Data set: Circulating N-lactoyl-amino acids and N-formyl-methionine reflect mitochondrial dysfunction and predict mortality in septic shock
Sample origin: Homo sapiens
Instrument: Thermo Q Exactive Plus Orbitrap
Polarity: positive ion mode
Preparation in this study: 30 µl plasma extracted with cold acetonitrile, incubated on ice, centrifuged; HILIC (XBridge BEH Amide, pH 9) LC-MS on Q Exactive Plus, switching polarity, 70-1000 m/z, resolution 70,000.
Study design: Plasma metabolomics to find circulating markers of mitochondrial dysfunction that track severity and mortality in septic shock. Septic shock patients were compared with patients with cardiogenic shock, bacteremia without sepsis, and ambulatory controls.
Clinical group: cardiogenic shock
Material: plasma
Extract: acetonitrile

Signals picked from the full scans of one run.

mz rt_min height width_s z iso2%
137.071 1.78 8.8e5 41 - -
100.076 1.80 6.8e6 5 - -
478.292 1.82 1.5e6 7 1 -
403.361 1.84 3.3e6 7 1 4
424.342 1.84 1.3e6 7 1 -
400.342 1.84 1.0e6 6 1 -
181.072 1.84 1.0e6 12 1 -
100.076 1.86 1.0e7 6 1 -
398.326 1.86 9.0e5 7 1 -
381.367 1.88 4.7e6 10 1 3
370.295 1.90 1.2e6 19 1 -
207.059 1.94 3.0e6 17 1 5
344.228 2.00 3.1e6 14 1 2
388.254 2.00 2.7e6 16 1 -
239.149 2.00 2.7e6 12 1 -
195.123 2.00 2.3e6 12 1 -
300.201 2.00 2.2e6 15 1 2
283.175 2.00 1.1e6 13 1 -
185.128 2.06 1.0e7 12 1 -
529.400 2.06 7.7e6 31 1 7
432.280 2.06 1.9e6 17 - -
476.306 2.06 1.2e6 17 1 6
170.117 2.06 1.1e6 12 1 -
151.096 2.06 8.7e5 11 1 -
226.180 2.08 1.5e6 19 1 -
265.204 2.10 6.3e6 31 2 -
244.191 2.10 1.3e6 21 1 -
212.118 2.14 1.8e6 16 1 -
568.339 2.18 1.2e6 25 1 -
344.279 2.18 9.5e5 23 1 3
496.340 2.26 2.2e7 22 1 4
153.066 2.26 6.9e6 12 1 1
520.340 2.26 6.8e6 20 1 -
522.355 2.26 4.8e6 20 1 -
316.248 2.26 3.4e6 27 - -
544.339 2.26 3.3e6 20 1 -
524.371 2.26 3.2e6 20 1 5
526.292 2.26 1.2e6 23 1 -
502.292 2.26 1.2e6 23 1 -
478.292 2.26 9.0e5 27 - -
518.322 2.34 1.6e6 18 1 -
315.148 2.53 9.7e6 11 1 4
314.232 2.53 2.7e6 23 1 -
121.072 2.57 8.8e5 5 1 -
456.040 2.61 6.1e6 26 - -
457.032 2.62 4.6e6 26 - -
323.055 2.62 4.5e6 26 1 5
121.072 2.62 1.0e6 6 1 -
455.037 2.66 3.5e7 26 - -
305.160 2.66 1.5e6 31 1 -
310.201 2.78 1.8e6 21 1 -
291.235 2.86 1.8e7 19 1 -
288.217 2.86 4.8e6 19 - -
477.019 2.86 4.0e6 23 1 13
492.993 2.86 1.1e6 30 - -
931.048 2.86 9.9e5 27 - -
101.017 2.86 9.7e5 45 - -
248.105 2.88 1.0e6 26 - -
247.108 2.90 1.3e8 26 1 1
201.102 2.90 1.4e7 26 1 1
229.097 2.90 1.1e7 26 1 -
188.070 2.90 9.2e6 26 1 1
205.097 2.90 8.1e6 26 1 -
159.092 2.90 5.5e6 26 1 -
130.065 2.90 4.9e6 26 1 1
515.190 2.90 3.0e6 15 1 6
493.208 2.90 2.3e6 25 1 5
118.065 2.90 8.9e5 13 1 -
269.089 2.92 4.1e7 18 1 1
285.063 2.96 1.1e7 14 1 6
137.071 3.02 8.6e5 19 - -
583.254 3.04 1.0e6 31 1 -
202.180 3.06 8.8e5 7 1 -
159.028 3.12 1.1e7 6 1 -
175.002 3.12 2.4e6 6 1 7
295.066 3.14 1.6e6 6 1 -
137.046 3.18 7.2e7 7 1 -
286.201 3.18 4.4e6 13 1 -
273.084 3.18 1.4e6 6 1 -
138.043 3.18 1.0e6 7 - -
250.104 3.20 1.1e7 6 1 1
113.035 3.20 7.5e6 7 1 -
360.166 3.20 1.7e6 8 1 -
245.077 3.20 1.1e6 7 1 -
114.106 3.22 8.6e5 12 - -
114.062 3.24 4.9e6 9 - -
136.048 3.24 2.3e6 8 - -
114.061 3.24 1.4e6 9 - -
332.243 3.24 1.1e6 11 1 -
284.185 3.24 1.0e6 7 1 -
227.125 3.26 7.5e7 8 1 -
228.122 3.26 1.8e6 8 - -
172.119 3.26 9.1e5 9 - -
114.066 3.28 7.1e8 11 1 -
115.063 3.28 7.9e6 11 1 -
114.063 3.31 3.7e6 5 1 15
115.070 3.33 2.4e7 5 - -
166.072 3.37 2.3e6 8 1 -
260.186 3.44 5.1e6 9 1 1
251.102 3.44 1.6e6 10 1 -
115.050 3.44 1.0e6 8 - -
247.092 3.44 9.4e5 8 1 -
100.112 3.46 1.6e6 6 1 -
263.103 3.50 9.6e5 18 1 -
181.053 3.56 1.8e6 9 1 4
150.113 3.58 9.0e5 6 1 -
705.840 3.61 1.4e6 8 1 3
245.150 3.63 9.5e5 6 1 -
243.134 3.67 4.4e6 9 1 1
265.118 3.69 3.6e7 6 1 1
130.050 3.69 5.0e6 6 1 -
280.154 3.69 1.5e6 6 1 -
84.044 3.69 1.2e6 6 1 -
444.056 3.69 1.1e6 16 - -
248.092 3.69 1.0e6 5 1 -
713.066 3.71 3.1e6 24 1 81
338.050 3.71 2.6e6 23 - -
711.069 3.71 2.6e6 24 1 -
340.047 3.71 2.0e6 23 - -
717.061 3.71 1.4e6 21 1 39
336.053 3.71 1.4e6 21 - -
709.072 3.71 1.3e6 21 1 -
446.053 3.71 1.3e6 16 - -
342.044 3.71 8.9e5 23 - -
313.085 3.73 2.3e6 5 1 -
304.212 3.73 1.7e6 7 1 2
170.117 3.73 9.6e5 6 1 -
74.096 3.73 8.8e5 7 1 -
130.061 3.77 1.8e6 7 1 -
121.028 3.79 3.1e6 6 1 -
196.060 3.79 1.0e6 6 1 -
255.226 3.81 3.0e7 6 1 1
146.027 3.83 7.3e6 6 1 4
275.160 3.83 5.0e6 6 1 1
257.149 3.83 3.0e6 6 1 -
246.170 3.85 2.8e6 12 1 1
266.139 3.85 1.2e6 7 1 -
137.046 3.87 2.7e6 9 1 -
257.226 3.87 2.1e6 5 1 -
148.097 3.89 1.8e6 6 1 -
172.133 3.91 4.6e7 7 1 -
154.123 3.91 3.9e6 7 1 -
431.181 3.91 3.2e6 6 1 3
122.081 3.91 1.0e6 15 - -
263.103 3.93 7.6e6 6 1 1
285.084 3.96 1.4e6 6 1 -
118.123 4.02 6.0e6 6 1 -
118.086 4.04 1.4e6 66 - -
476.337 4.04 9.2e5 7 1 5
205.097 4.06 1.0e8 7 1 -
188.071 4.06 7.7e7 7 1 1
227.079 4.06 1.2e7 6 1 -
243.053 4.06 6.7e6 6 1 6
159.092 4.06 4.3e6 6 1 -
249.061 4.06 3.5e6 7 1 -
86.096 4.06 3.2e6 7 - -
146.060 4.06 2.6e6 7 1 -
409.187 4.06 2.0e6 6 1 -
132.081 4.06 1.3e6 7 1 -
130.065 4.06 1.1e6 7 1 -
144.081 4.08 1.3e6 8 1 -
175.071 4.10 2.9e6 7 1 -
107.049 4.10 1.2e6 3 1 -
166.086 4.12 3.0e8 6 1 -
120.081 4.12 1.6e8 6 1 -
121.084 4.12 1.3e7 6 1 -
103.054 4.12 1.1e7 6 1 -
118.065 4.12 3.2e6 7 1 6
149.060 4.12 3.0e6 6 1 -
131.049 4.12 2.8e6 6 1 -
890.015 4.12 2.4e6 6 1 36
192.105 4.12 2.3e6 7 1 5
167.083 4.12 1.1e6 7 - -
91.054 4.12 1.1e6 5 1 -
723.881 4.12 1.1e6 7 1 42
911.997 4.12 9.8e5 6 1 34
210.050 4.12 9.5e5 7 - -
851.004 4.14 6.9e6 6 1 35
209.092 4.14 3.1e6 7 1 -
175.079 4.14 1.6e6 6 1 -
235.173 4.16 2.3e7 7 1 1
131.112 4.16 7.5e6 7 - -
702.952 4.16 2.8e6 7 1 30
707.907 4.16 2.1e6 7 1 32
685.924 4.16 1.3e6 7 1 40
88.087 4.16 1.2e6 5 - -
130.109 4.17 1.7e8 8 1 -
131.106 4.17 3.1e6 7 - -
113.082 4.17 1.4e6 7 - -
232.154 4.19 1.1e7 7 1 1
817.019 4.19 1.3e6 3 - -
942.939 4.23 4.0e6 8 1 6
132.102 4.25 1.9e8 7 1 -
263.102 4.25 2.4e6 7 1 -
908.956 4.27 7.6e7 6 1 5
86.096 4.27 5.6e7 5 1 -
133.105 4.29 1.2e7 8 1 -
794.888 4.31 2.8e8 7 1 3
777.861 4.31 1.3e8 7 1 3
86.427 4.31 7.3e6 7 - -
88.430 4.31 2.9e6 7 - -
86.426 4.31 1.7e6 7 - -
88.319 4.33 1.6e7 9 - -
86.427 4.33 7.0e6 7 - -
88.318 4.33 3.7e6 9 - -
835.913 4.37 6.2e6 12 1 3
166.086 4.37 6.1e6 5 - -
220.118 4.37 3.9e6 6 1 -
314.123 4.37 1.7e6 5 1 -
276.180 4.37 1.2e6 6 1 -
246.108 4.39 2.0e6 6 1 -
100.076 4.41 1.9e6 6 1 -
86.096 4.43 4.8e7 5 1 -
133.105 4.45 6.1e6 7 - -
87.100 4.45 2.8e6 7 1 -
130.086 4.47 6.5e6 5 1 -
84.081 4.47 1.0e6 7 1 6
139.050 4.53 4.0e6 6 1 -
230.084 4.53 2.2e6 6 1 5
86.060 4.53 1.6e6 5 - -
244.079 4.53 9.6e5 8 1 -
130.109 4.55 2.8e7 7 1 -
331.143 4.55 1.2e6 6 1 6
131.112 4.55 1.2e6 7 - -
150.058 4.57 3.2e7 5 1 4
218.139 4.57 1.6e7 7 1 1
221.157 4.57 1.3e7 7 1 1
133.032 4.57 9.9e6 6 1 5
926.912 4.57 5.6e6 7 1 8
799.842 4.57 2.3e6 23 1 -
104.107 4.59 1.7e8 16 - -
247.187 4.63 2.5e6 6 1 -
104.110 4.63 1.3e6 20 - -
118.081 4.63 1.1e6 5 - -
257.147 4.65 1.5e7 6 1 -
221.186 4.65 1.1e7 6 1 -
86.096 4.65 1.4e6 10 - -
156.042 4.65 1.0e6 6 - -
104.103 4.65 9.1e5 16 - -
118.086 4.67 3.4e8 7 1 -
119.090 4.67 1.9e7 7 1 -
235.165 4.67 1.7e7 5 1 -
140.068 4.67 9.1e6 6 1 -
144.102 4.67 2.5e6 8 1 -
176.139 4.73 5.0e6 6 1 -
165.055 4.77 1.8e7 4 1 1
958.935 4.77 3.0e6 8 1 7
91.054 4.77 1.8e6 4 1 -
411.049 4.77 1.5e6 7 1 -
104.107 4.79 1.9e8 6 1 -
182.081 4.79 9.2e7 7 1 -
136.076 4.79 1.8e7 7 1 -
105.110 4.79 1.1e7 19 1 -
123.044 4.79 6.3e6 7 1 -
119.049 4.79 3.4e6 7 1 -
147.044 4.79 2.7e6 7 1 -
134.117 4.79 1.8e6 7 1 -
137.079 4.79 1.5e6 7 - -
95.049 4.79 1.1e6 7 1 -
72.081 4.81 2.9e6 5 - -
138.055 4.83 2.8e6 6 1 -
509.176 4.83 1.6e6 5 1 5
72.081 4.85 3.9e7 4 1 -
350.084 4.85 4.4e6 7 1 2
180.049 4.85 2.1e6 17 1 -
152.071 4.85 1.7e6 7 1 -
345.129 4.85 1.6e6 7 1 -
366.058 4.85 1.6e6 7 1 7
119.016 4.85 1.5e6 7 1 5
118.086 4.87 1.6e8 8 1 -
119.090 4.87 8.8e6 8 1 -
445.181 4.87 3.0e6 6 1 4
148.097 4.87 2.4e6 6 1 -
72.081 4.89 3.6e7 5 1 -
894.940 4.89 2.1e6 8 1 6
160.097 4.89 1.3e6 7 1 -
158.067 4.89 1.3e6 12 1 -
116.093 4.89 1.3e6 8 1 75
126.022 4.91 1.5e7 6 1 4
148.004 4.91 2.1e6 8 1 5
169.986 4.91 1.3e6 7 - -
104.071 4.95 1.2e7 8 1 -
204.112 4.95 1.1e6 6 1 -
171.076 4.95 1.0e6 5 - -
85.028 4.97 2.4e6 4 1 -
204.123 4.99 2.1e8 7 1 1
207.142 4.99 6.2e7 7 1 1
104.071 4.99 1.2e7 6 1 -
229.155 5.01 4.6e7 6 1 1
160.034 5.01 1.5e6 5 - -
116.065 5.01 1.4e6 7 1 -
892.924 5.01 1.0e6 6 1 -
130.086 5.02 6.3e6 9 1 -
226.105 5.02 5.3e6 5 1 -
137.071 5.02 3.7e6 9 1 -
138.053 5.02 2.7e6 5 - -
251.136 5.02 2.1e6 5 - -
140.068 5.02 1.9e6 6 1 -
219.026 5.02 1.1e6 21 - -
167.031 5.02 9.1e5 5 - -
70.065 5.04 1.1e7 6 1 -
116.071 5.06 4.4e8 8 1 -
117.074 5.06 2.6e7 8 1 -
203.053 5.08 9.7e7 14 1 1
205.068 5.08 3.6e7 7 1 1
209.073 5.08 3.6e7 14 1 1
799.843 5.08 3.2e6 10 1 4
173.092 5.08 3.1e6 12 1 -
241.154 5.08 3.0e6 7 1 -
383.116 5.08 1.2e6 10 1 -
389.136 5.08 9.3e5 8 1 -
244.079 5.10 5.1e6 8 - -
161.128 5.10 5.0e6 9 1 -
186.112 5.10 3.6e6 10 1 -
208.069 5.10 2.1e6 14 - -
250.099 5.10 1.9e6 8 - -
122.081 5.10 1.8e6 5 - -
136.076 5.10 1.5e6 6 1 -
118.123 5.10 1.5e6 8 1 -
182.081 5.12 7.3e6 12 1 -
132.102 5.12 1.2e6 14 - -
198.087 5.12 1.0e6 6 - -
248.149 5.14 1.0e7 6 1 -
141.066 5.14 7.9e6 7 1 -
268.154 5.14 7.4e6 7 1 1
164.074 5.14 6.8e6 6 1 4
794.888 5.14 2.0e6 12 1 5
165.055 5.14 1.5e6 12 1 -
777.861 5.14 1.0e6 12 1 5
198.097 5.16 5.6e6 8 1 1
282.120 5.16 3.9e6 7 1 -
188.128 5.16 2.1e6 8 1 -
157.061 5.16 2.0e6 13 1 -
204.118 5.16 2.0e6 8 - -
312.111 5.16 1.7e6 6 1 5
161.092 5.16 1.2e6 6 - -
166.086 5.16 1.0e6 13 - -
123.055 5.16 1.0e6 6 - -
180.087 5.18 3.1e6 9 1 -
247.092 5.18 2.0e6 6 1 -
85.028 5.18 1.1e6 6 - -
186.107 5.18 1.1e6 9 - -
145.050 5.18 9.7e5 9 1 29
246.079 5.22 1.8e6 7 1 5
104.071 5.24 3.0e7 5 1 -
230.096 5.24 6.2e6 6 1 4
252.078 5.24 2.1e6 6 1 -
344.134 5.24 1.7e6 6 1 -
286.119 5.24 9.9e5 6 - -
162.112 5.26 5.9e6 6 1 -
106.086 5.26 1.6e6 6 1 -
132.077 5.26 1.3e6 6 1 -
366.116 5.26 9.0e5 5 1 -
127.050 5.26 8.7e5 6 1 -
269.124 5.28 4.1e6 5 1 -
246.091 5.28 2.7e6 5 - -
280.139 5.28 2.4e6 5 1 -
169.036 5.28 2.2e6 5 - -
302.121 5.28 1.5e6 5 1 -
457.168 5.28 1.3e6 5 - -
134.081 5.28 1.1e6 6 - -
245.083 5.28 8.9e5 5 - -
90.055 5.32 1.3e6 4 - -
212.999 5.32 8.9e5 7 1 -
122.081 5.34 1.2e8 6 1 1
123.084 5.34 5.4e6 6 1 -
148.043 5.34 1.4e6 4 - -
104.107 5.34 1.2e6 11 - -
219.027 5.38 1.1e6 5 - -
160.901 5.40 1.4e6 7 - -
156.042 5.42 1.6e6 7 - -
122.924 5.44 9.6e5 4 - -
316.920 5.46 2.1e6 12 1 19
136.945 5.46 1.6e6 17 - -
218.943 5.46 1.4e6 13 - -
372.829 5.48 7.4e6 16 1 34
470.806 5.48 3.6e6 16 1 45
724.802 5.48 3.0e6 10 1 59
666.760 5.48 3.0e6 14 1 60
764.737 5.48 2.0e6 13 1 54
822.779 5.48 1.4e6 10 1 67
486.837 5.48 1.4e6 15 1 41
334.873 5.48 1.4e6 16 - -
628.803 5.48 1.2e6 15 1 71
862.714 5.48 1.2e6 12 1 80
136.940 5.50 2.9e8 16 1 15
234.917 5.50 1.3e8 15 1 22
332.894 5.50 1.2e8 13 1 29
430.871 5.50 2.1e7 13 1 34
528.848 5.50 1.9e7 12 1 43
626.825 5.50 1.3e7 12 1 46
290.883 5.50 1.3e7 16 1 26
336.890 5.50 3.3e6 13 1 5
238.913 5.50 2.4e6 14 1 -
568.783 5.50 1.9e6 16 1 50
140.936 5.50 1.8e6 15 - -
530.827 5.50 1.2e6 15 - -
630.822 5.50 1.2e6 10 1 12
318.878 5.50 1.1e6 13 1 34
434.867 5.50 9.5e5 13 1 11
